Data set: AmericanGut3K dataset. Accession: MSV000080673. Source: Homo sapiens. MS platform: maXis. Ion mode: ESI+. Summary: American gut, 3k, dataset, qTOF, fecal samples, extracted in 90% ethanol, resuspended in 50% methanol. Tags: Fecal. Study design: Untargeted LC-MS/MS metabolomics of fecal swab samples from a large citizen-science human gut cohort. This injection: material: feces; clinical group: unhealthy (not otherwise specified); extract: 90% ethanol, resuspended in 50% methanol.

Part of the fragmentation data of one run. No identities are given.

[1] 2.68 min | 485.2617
84.0449,19;
84.0798,14;
86.0963,106;
99.0415,12;
110.0732,12;
132.1014,196;
141.0644,19;
154.0667,14;
169.0972,18;
197.1298,205;
198.1330,28;
199.1816,13;
201.1278,14;
212.1051,12;
215.1395,20;
224.1440,17;
225.1237,25;
243.1330,999;
244.1388,134;
245.1395,37;
245.1867,262;
246.1881,27;
247.1262,13;
258.1105,12;
285.0929,16;
317.1546,13;
332.2204,12;
355.1207,13;
362.1615,13;
367.1963,16;
395.7144,12;
398.0689,14;
414.1371,13;
424.1893,11;
465.8804,12;
470.2813,14

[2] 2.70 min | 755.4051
173.1293,27;
183.0770,37;
186.0897,27;
200.1028,106;
214.1173,53;
215.1209,26;
226.1565,30;
230.1144,209;
240.0964,42;
243.1067,55;
254.1526,30;
257.1214,30;
285.1582,41;
296.1745,30;
297.1580,35;
314.1443,43;
315.1511,26;
324.1699,29;
325.1516,44;
327.1987,47;
342.1829,46;
343.1957,107;
378.1715,33;
385.2200,55;
398.2438,58;
410.2070,31;
413.2151,202;
414.2119,33;
438.2353,50;
452.2070,29;
481.2715,46;
498.3062,97;
499.3192,26;
526.2996,148;
527.2985,71;
755.4067,999

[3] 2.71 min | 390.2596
87.0444,17;
89.0598,415;
90.0631,27;
133.0860,399;
134.0899,27;
177.1120,191;
178.1162,26;
205.0898,12;
221.1385,56;
239.1485,11;
265.1638,18;
283.1754,40;
327.2016,31;
371.2274,999;
372.2309,260;
373.2319,44;
388.2548,171;
390.2602,12

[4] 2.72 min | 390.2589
89.0598,316;
90.0638,16;
131.0705,10;
133.0857,377;
134.0887,29;
177.1117,169;
178.1145,23;
205.0926,11;
221.1378,49;
265.1648,20;
283.1738,27;
327.2014,29;
371.2276,999;
372.2309,230;
373.2328,40;
388.2542,176;
390.2624,10

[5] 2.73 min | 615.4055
86.0971,91;
89.0522,17;
129.0675,19;
132.1037,39;
133.0856,36;
155.0838,21;
157.0997,16;
167.1198,15;
169.1005,18;
233.1433,16;
243.1404,17;
245.1861,553;
246.1893,37;
258.1479,21;
289.9390,15;
308.1453,16;
328.1656,16;
354.1767,20;
371.2243,225;
372.1749,49;
372.2349,55;
373.1824,18;
373.2363,21;
428.2331,18;
437.1784,20;
437.2368,999;
438.2395,147;
439.2401,43;
453.1285,19;
497.2072,22;
518.4761,17;
568.3373,16;
613.0895,18;
613.2674,672;
613.3364,27;
615.4083,52

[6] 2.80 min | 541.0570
136.0759,30;
156.0096,211;
158.0187,23;
168.0652,18;
173.1273,54;
181.0641,18;
200.1367,33;
205.0959,19;
215.1401,49;
230.1175,22;
235.1221,30;
242.1872,20;
260.1087,20;
264.0940,20;
267.1755,24;
270.9875,25;
271.0312,999;
272.0298,115;
272.1064,21;
273.0269,63;
279.1320,25;
295.1395,19;
295.1642,18;
312.1580,21;
330.1630,24;
343.1808,23;
372.7250,18;
384.1313,25;
444.1114,23;
449.7025,23;
455.7218,19;
479.2066,40;
479.2567,27;
493.2177,18;
538.2238,43;
539.2828,54

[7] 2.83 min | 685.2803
89.0598,216;
113.0879,28;
133.0863,207;
154.1000,37;
156.0106,91;
162.0961,35;
177.1129,137;
178.1087,65;
185.1281,33;
185.1660,30;
186.0946,28;
195.1192,37;
221.1364,54;
229.1557,31;
238.1560,41;
243.1365,55;
244.1656,32;
268.1310,50;
271.0343,121;
272.0305,50;
273.0295,41;
293.8259,43;
341.2065,38;
356.2239,46;
369.2025,30;
415.2539,999;
416.2558,182;
454.2449,30;
552.3039,39;
584.2036,40;
587.1594,37;
590.7703,30;
608.2556,35;
625.1114,29;
637.3430,30;
638.3163,36

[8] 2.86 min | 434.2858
89.0595,412;
90.0640,15;
117.0902,11;
131.0714,16;
133.0855,382;
134.0890,30;
177.1121,202;
178.1132,21;
195.1223,10;
221.1391,68;
265.1635,35;
283.1747,17;
309.1883,24;
327.1993,30;
371.2273,53;
397.2361,11;
415.2534,999;
416.2581,234;
417.2595,58;
432.2811,292

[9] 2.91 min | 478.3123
87.0441,20;
89.0597,307;
90.0639,13;
131.0707,13;
133.0860,352;
134.0903,26;
177.1118,237;
178.1153,24;
221.1379,69;
222.1408,12;
239.1470,10;
265.1648,43;
283.1736,18;
309.1901,26;
327.1994,12;
353.2189,17;
371.2281,33;
415.2530,32;
459.2800,999;
460.2841,264;
461.2861,59;
476.3062,584;
478.3125,37

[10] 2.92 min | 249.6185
125.9990,66;
145.0184,271;
146.1615,81;
161.0648,213;
163.0291,413;
181.0368,126;
183.0772,361;
189.0445,204;
205.0913,305;
207.0542,465;
212.0672,56;
218.0912,62;
221.0702,59;
227.1048,999;
233.0683,246;
248.0158,55

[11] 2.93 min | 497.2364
86.0956,13;
110.0703,16;
120.0824,18;
126.0541,15;
128.0563,13;
136.0761,15;
151.0105,11;
156.0760,11;
171.1128,11;
173.1283,20;
187.0302,11;
189.0939,14;
196.0921,11;
211.1324,12;
213.1231,15;
215.1383,13;
216.1377,13;
229.1526,35;
249.1091,11;
268.1452,12;
272.1604,12;
283.1463,11;
329.1910,14;
336.1960,12;
357.2100,11;
393.2112,11;
401.7441,12;
412.7087,18;
437.2335,148;
438.2358,47;
451.0678,16;
459.1127,11;
476.7840,13;
492.9478,11;
495.2419,906;
497.2366,999

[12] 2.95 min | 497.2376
437.2350,131;
438.2382,27;
495.2405,999;
497.2359,203

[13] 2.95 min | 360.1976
86.0965,489;
87.1003,57;
116.0723,122;
120.0793,235;
132.0999,76;
136.0738,40;
141.1008,78;
155.1208,48;
166.0875,40;
169.1321,37;
171.1261,48;
183.1139,133;
184.1196,42;
187.1055,62;
199.1075,41;
200.1413,392;
201.1237,465;
202.1289,70;
212.0899,122;
213.1232,999;
214.1269,95;
215.1404,55;
217.1335,241;
228.1343,317;
229.1197,344;
230.1169,57;
231.1230,49;
244.1129,39;
245.1298,679;
245.1882,39;
246.1357,127;
247.1284,135;
296.2027,57;
314.2076,53;
325.1750,45;
342.2056,78

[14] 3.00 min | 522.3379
87.0440,26;
89.0598,338;
90.0635,14;
131.0707,22;
133.0858,400;
134.0891,24;
175.0956,12;
177.1117,209;
178.1160,25;
221.1377,76;
222.1420,10;
265.1644,47;
283.1749,14;
309.1906,36;
327.1993,15;
353.2171,17;
371.2290,15;
397.2430,15;
415.2525,23;
459.2796,32;
485.2936,11;
503.3061,999;
504.3096,246;
505.3142,55;
506.3135,12;
520.3324,978;
522.3369,58

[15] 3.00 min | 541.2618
87.0557,8;
120.0833,8;
129.1035,18;
151.0885,12;
165.0617,7;
177.1092,10;
183.0910,7;
195.1113,9;
203.0838,7;
213.0850,7;
215.1377,19;
219.1248,9;
226.0790,7;
229.1514,20;
239.0826,8;
286.1714,7;
312.1767,9;
312.7117,8;
325.1830,8;
328.1613,10;
328.2249,8;
338.1567,7;
369.2217,7;
373.1230,7;
375.2073,8;
391.1585,7;
406.7475,7;
412.2169,7;
460.3132,9;
477.3198,7;
503.2979,14;
537.3193,12;
538.2950,11;
538.7838,16;
539.2731,21;
541.2617,999

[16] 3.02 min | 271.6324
84.0808,98;
110.0699,102;
118.0896,79;
119.0477,67;
124.9893,75;
129.1022,106;
139.0531,73;
145.0159,234;
148.0580,126;
156.0126,171;
161.0603,216;
163.0285,242;
174.0718,132;
176.0655,79;
181.0358,81;
183.0436,65;
183.0783,128;
186.1314,81;
189.0475,122;
195.1202,67;
196.0879,232;
205.0931,458;
207.0549,523;
211.0387,144;
216.0644,73;
218.0997,67;
221.0567,71;
227.1025,275;
228.1040,77;
233.0698,350;
240.1036,94;
241.1303,69;
249.1180,999;
250.7882,67;
251.0793,393;
260.2017,77

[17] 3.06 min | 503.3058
86.0977,197;
89.0600,379;
129.1023,106;
133.0853,999;
134.0899,81;
159.0908,114;
175.0972,82;
177.1130,490;
178.1138,56;
195.0800,56;
197.1258,83;
201.1216,122;
213.0911,74;
215.1365,110;
229.1192,78;
231.0963,55;
242.1520,70;
246.1938,59;
263.1449,151;
264.1409,83;
265.1604,67;
273.1261,63;
274.1766,69;
344.1824,67;
354.1639,154;
371.1963,59;
371.2245,59;
373.1773,56;
397.2451,62;
415.2530,56;
459.2814,93;
459.5072,57;
460.1373,58;
493.2379,57;
501.3347,86;
503.3077,670

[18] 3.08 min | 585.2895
120.0824,14;
143.0812,16;
160.0483,9;
177.1207,10;
195.0902,11;
197.1236,10;
212.1087,12;
213.0601,10;
215.1433,11;
226.0798,16;
229.1622,21;
268.0960,12;
285.1743,10;
288.2070,9;
295.1271,12;
356.1741,14;
357.1782,20;
359.2342,10;
371.2287,13;
437.2478,13;
456.2585,18;
457.1963,14;
457.2519,10;
469.2748,12;
483.2171,10;
527.2877,12;
529.8097,11;
541.2558,9;
547.2045,10;
547.3271,24;
556.2690,10;
568.2729,13;
582.2920,11;
583.2938,59;
583.3343,25;
585.2891,999

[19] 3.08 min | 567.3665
87.0436,47;
89.0601,493;
90.0632,28;
131.0702,24;
133.0861,474;
134.0894,40;
175.0965,24;
177.1122,218;
178.1142,22;
219.1241,15;
221.1383,90;
265.1636,27;
283.1765,19;
309.1889,27;
327.2014,18;
397.2444,19;
415.2538,11;
459.2772,12;
503.3061,25;
547.3329,870;
548.3373,351;
549.3395,86;
550.3441,11;
564.3596,999;
565.3622,477;
567.3651,19

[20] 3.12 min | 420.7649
84.0791,33;
86.0964,558;
127.0865,30;
128.0931,32;
129.1035,50;
130.0845,82;
132.0847,58;
143.0785,33;
147.1142,80;
155.0805,103;
159.0772,35;
187.0726,35;
187.1438,27;
197.1286,34;
199.1799,697;
200.1813,89;
213.0838,28;
215.1401,38;
218.1450,29;
227.1386,27;
227.1753,506;
228.1775,95;
233.1549,32;
254.1198,27;
256.1279,49;
257.1331,32;
263.1399,109;
272.1584,32;
284.1241,186;
285.1293,57;
307.6791,999;
308.1817,266;
364.2184,53;
418.1536,31;
419.2236,139;
420.7607,67

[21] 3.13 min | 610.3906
87.0444,24;
89.0597,177;
131.0703,14;
133.0857,202;
134.0888,18;
175.0957,12;
177.1117,104;
221.1384,24;
265.1639,22;
309.1926,15;
353.2172,12;
503.3052,11;
547.3308,14;
591.3585,460;
592.3636,129;
593.3676,20;
608.3857,999;
610.3909,59

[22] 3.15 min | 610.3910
87.0447,23;
89.0598,181;
131.0688,12;
133.0859,220;
134.0887,14;
175.0968,15;
177.1128,99;
221.1380,38;
265.1639,22;
309.1892,17;
547.3295,13;
591.3582,434;
592.3633,132;
593.3618,30;
608.3853,999;
610.3926,79

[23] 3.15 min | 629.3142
87.0482,13;
111.0476,12;
129.1013,17;
136.0762,24;
167.1266,15;
183.1087,11;
188.1449,19;
190.0528,11;
199.0933,14;
216.1418,12;
225.1237,11;
229.1509,19;
239.1161,13;
284.0883,11;
315.1536,15;
323.1013,11;
340.0976,12;
353.1873,13;
365.6591,12;
378.0786,13;
416.2336,18;
428.1825,11;
463.0605,14;
481.2656,16;
488.9904,12;
500.2413,18;
509.1822,12;
530.8797,12;
539.6329,12;
541.3365,16;
570.3009,11;
585.3228,13;
603.5768,15;
626.3650,12;
627.3140,194;
629.3132,999

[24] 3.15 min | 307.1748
84.0793,106;
86.0953,188;
89.0595,999;
91.0560,106;
120.0887,94;
129.0730,128;
131.0665,103;
133.0852,489;
135.0971,138;
136.0818,116;
144.0774,495;
153.0068,97;
153.0491,100;
156.0784,91;
166.0882,482;
167.0220,100;
167.0943,119;
168.1212,122;
168.9819,94;
173.0827,91;
177.1136,313;
185.1037,163;
188.0948,116;
190.0660,103;
196.1290,88;
199.1794,91;
200.0237,97;
221.1460,157;
229.1533,94;
263.0765,94;
265.1713,88;
296.0556,91;
305.2376,94;
307.1706,360

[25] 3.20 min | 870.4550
186.0897,126;
213.0873,236;
215.1336,98;
231.1672,72;
240.1288,64;
268.1383,54;
270.1043,127;
287.1337,331;
301.1212,74;
370.1718,116;
371.1776,78;
398.1666,541;
399.1574,110;
401.1746,53;
417.1977,63;
452.2209,62;
455.2139,54;
469.2478,59;
479.2265,99;
497.2355,180;
498.2443,94;
511.2662,88;
514.2561,69;
611.3032,68;
612.2961,62;
622.2807,99;
628.3300,395;
629.3375,174;
640.2950,133;
641.2939,78;
721.3577,64;
722.3509,96;
739.3829,84;
746.2663,58;
853.4190,77;
870.4565,999

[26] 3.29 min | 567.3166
84.0393,176;
86.0976,999;
89.0602,278;
116.0695,278;
187.1051,353;
203.1284,182;
215.1366,224;
221.1346,278;
229.1585,182;
235.0836,176;
263.1314,192;
287.1521,224;
289.1221,187;
293.2089,219;
294.1455,246;
311.1771,507;
316.1432,214;
325.1547,182;
339.1705,577;
340.1417,187;
351.1886,192;
419.1783,176;
424.2654,673;
425.2620,337;
452.2488,865;
463.2453,289;
465.2361,208;
480.2048,182;
492.1483,235;
507.5590,203;
548.4194,182;
551.2444,208;
556.7609,176;
564.2549,251;
564.3104,251;
565.2439,235

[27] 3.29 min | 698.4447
87.0445,33;
89.0597,252;
90.0638,19;
131.0726,11;
133.0863,284;
134.0894,28;
175.0971,32;
177.1110,114;
178.1156,13;
221.1415,16;
265.1690,11;
397.2351,16;
679.4111,238;
680.4175,98;
681.4132,28;
696.4379,999;
698.4415,87

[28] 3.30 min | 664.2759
84.0821,256;
86.0998,118;
99.0525,135;
129.1049,194;
136.0797,190;
143.0811,463;
147.1141,232;
197.1314,197;
203.0776,118;
211.0935,121;
236.1118,166;
298.2048,138;
300.1361,449;
320.0852,162;
330.1078,118;
333.0936,124;
363.1683,760;
374.1512,118;
376.0965,145;
403.1885,149;
404.2019,118;
463.2138,142;
522.1959,733;
523.2058,301;
524.1968,221;
568.2320,124;
576.2072,124;
580.6704,142;
590.1658,118;
612.4574,156;
636.4159,149;
642.6517,166;
661.3348,121;
662.2858,124;
662.3768,242;
664.2784,999

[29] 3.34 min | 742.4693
87.0444,50;
89.0600,233;
90.0623,15;
131.0702,25;
133.0859,329;
134.0925,22;
175.0981,12;
177.1131,101;
178.1163,12;
219.1281,17;
221.1404,30;
265.1651,17;
353.2293,16;
397.2415,12;
441.2663,13;
723.4407,220;
724.4375,53;
725.4442,17;
740.4637,999;
742.4620,67

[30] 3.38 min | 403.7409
86.0976,78;
89.0589,999;
90.0638,103;
129.1008,149;
133.0851,648;
134.0889,71;
144.0770,423;
146.0956,71;
164.1044,72;
166.0902,437;
177.1106,295;
188.1022,455;
195.1314,65;
199.1275,180;
207.0529,83;
210.1159,423;
211.1168,90;
221.1382,300;
232.1274,131;
233.0655,64;
240.1131,85;
243.1536,75;
246.1224,66;
254.1457,209;
273.0876,85;
277.0898,107;
283.1754,97;
298.1698,83;
384.2313,296;
384.7399,80;
385.2393,96;
392.7493,181;
395.2315,582;
395.7289,366;
396.2256,98;
401.7392,75

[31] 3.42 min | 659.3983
86.0957,138;
136.0776,106;
143.0833,59;
145.0540,57;
174.0960,61;
187.1442,101;
197.1276,165;
198.1236,93;
201.1227,99;
203.0451,74;
215.1407,246;
229.1539,68;
245.1825,156;
286.1737,135;
289.0938,88;
302.1338,102;
347.1313,59;
378.1995,61;
387.2145,113;
393.2529,66;
396.6581,115;
397.2035,90;
399.1845,59;
415.2180,413;
447.2162,65;
455.1520,61;
528.3123,298;
529.3065,199;
546.2525,70;
565.7155,59;
595.3152,63;
630.8448,72;
653.8345,72;
656.3600,74;
657.3634,155;
659.3960,999

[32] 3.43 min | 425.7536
86.0947,129;
87.0426,71;
89.0602,999;
90.0630,67;
102.0684,56;
132.1015,180;
133.0856,811;
134.0883,88;
144.0785,226;
155.0968,70;
166.0902,480;
175.0933,67;
177.1123,576;
188.1025,446;
197.1329,57;
199.1256,150;
203.1400,266;
210.1188,374;
211.1152,81;
221.1382,309;
232.1296,291;
243.1499,71;
254.1431,259;
276.1551,154;
296.1601,156;
298.1668,60;
381.2442,63;
406.2505,152;
406.7513,75;
409.2383,71;
414.7649,82;
415.2558,70;
417.2433,721;
417.7427,345;
418.2469,112;
418.7433,63

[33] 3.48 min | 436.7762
80.0565,44;
87.0428,46;
89.0599,846;
90.0630,75;
102.0677,57;
124.0826,51;
131.0672,40;
133.0858,999;
134.0910,58;
144.0776,167;
146.0924,64;
155.0984,209;
166.0888,158;
175.0992,53;
177.1132,640;
178.1174,53;
188.1042,58;
199.1279,204;
210.1165,157;
221.1390,266;
232.1291,90;
243.1515,118;
254.1439,47;
265.1650,114;
270.1793,49;
283.1767,55;
309.1888,52;
353.2197,38;
384.7372,37;
428.2626,103;
428.7699,86;
435.2216,196;
435.2654,60;
436.7732,83

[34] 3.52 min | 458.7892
87.0448,45;
89.0596,970;
90.0630,35;
113.0590,33;
120.0810,38;
124.0817,39;
131.0701,63;
133.0858,999;
134.0887,34;
144.0756,164;
155.0996,132;
166.0892,240;
168.1071,37;
175.0952,43;
177.1116,540;
188.1048,91;
199.1249,154;
210.1202,84;
219.1214,42;
221.1387,342;
229.1572,35;
230.1554,52;
232.1307,61;
243.1531,140;
245.1841,46;
265.1657,119;
283.1764,67;
309.1940,41;
353.2229,42;
436.2126,32;
450.2753,103;
450.7802,76;
457.2343,232;
458.7849,40

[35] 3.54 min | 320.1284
156.0816,13;
167.0726,94;
168.0792,12;
183.0676,131;
184.0757,999;
185.0787,155;
226.0870,94;
227.0911,17;
320.1284,811

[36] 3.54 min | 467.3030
87.0429,168;
89.0595,794;
90.0637,65;
99.0760,61;
103.0374,114;
113.0611,83;
133.0872,999;
144.0793,178;
155.0962,110;
166.0913,233;
173.0812,58;
177.1124,477;
178.1158,64;
188.1015,143;
199.1281,70;
210.1174,88;
221.1369,283;
232.1300,113;
243.1513,191;
254.1442,313;
265.1609,137;
276.1528,113;
373.2221,61;
440.2765,88;
446.2527,61;
450.2818,165;
450.7804,81;
454.3828,61;
458.7840,196;
459.2894,132;
461.2714,403;
461.7683,197;
464.2284,70;
465.1755,60

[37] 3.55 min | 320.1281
156.0829,13;
167.0729,94;
168.0759,12;
183.0680,118;
184.0758,999;
185.0793,116;
226.0858,100;
227.0880,24;
320.1279,683

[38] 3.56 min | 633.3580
89.0623,138;
120.0802,437;
133.0856,565;
143.1179,205;
157.0956,172;
160.0439,219;
171.1116,306;
175.0987,262;
177.1072,148;
185.0531,161;
217.1064,161;
217.1340,168;
225.0738,141;
243.1224,151;
254.1375,168;
265.1339,131;
305.1496,178;
316.1856,996;
317.1913,424;
342.1120,135;
393.2101,158;
409.1693,131;
418.4463,165;
463.2531,242;
474.2084,158;
509.0809,148;
554.1964,131;
622.0311,141;
622.3472,999;
622.8477,390;
623.7831,145;
630.3334,441;
630.8421,236;
631.3358,185;
631.3733,175;
631.8303,199

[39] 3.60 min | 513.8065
86.0983,61;
89.0595,801;
133.0862,999;
134.0905,106;
144.0767,193;
166.0903,255;
177.1109,273;
178.1125,53;
188.1018,144;
199.1271,95;
210.1171,294;
215.1366,191;
221.1396,269;
232.1295,107;
243.1519,152;
252.1663,56;
254.1445,161;
274.1846,54;
276.1613,136;
295.6905,85;
353.1853,56;
397.2544,59;
439.7626,60;
494.3060,195;
502.8148,104;
503.3084,54;
505.2943,554;
505.7966,407;
506.2956,174;
511.3290,64;
513.8007,338

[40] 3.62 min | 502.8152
86.0966,31;
89.0597,999;
90.0631,52;
102.0675,101;
103.0407,85;
117.0906,36;
124.0798,134;
131.0683,44;
133.0857,958;
134.0890,52;
144.0787,177;
146.0945,38;
155.0986,175;
159.0877,31;
166.0909,182;
177.1130,592;
178.1145,66;
188.1033,110;
199.1269,199;
210.1158,115;
221.1405,202;
232.1308,85;
239.1460,49;
243.1506,106;
254.1416,48;
265.1667,161;
283.1693,33;
309.1905,38;
353.2298,36;
494.2990,81;
494.8048,60;
501.2588,180
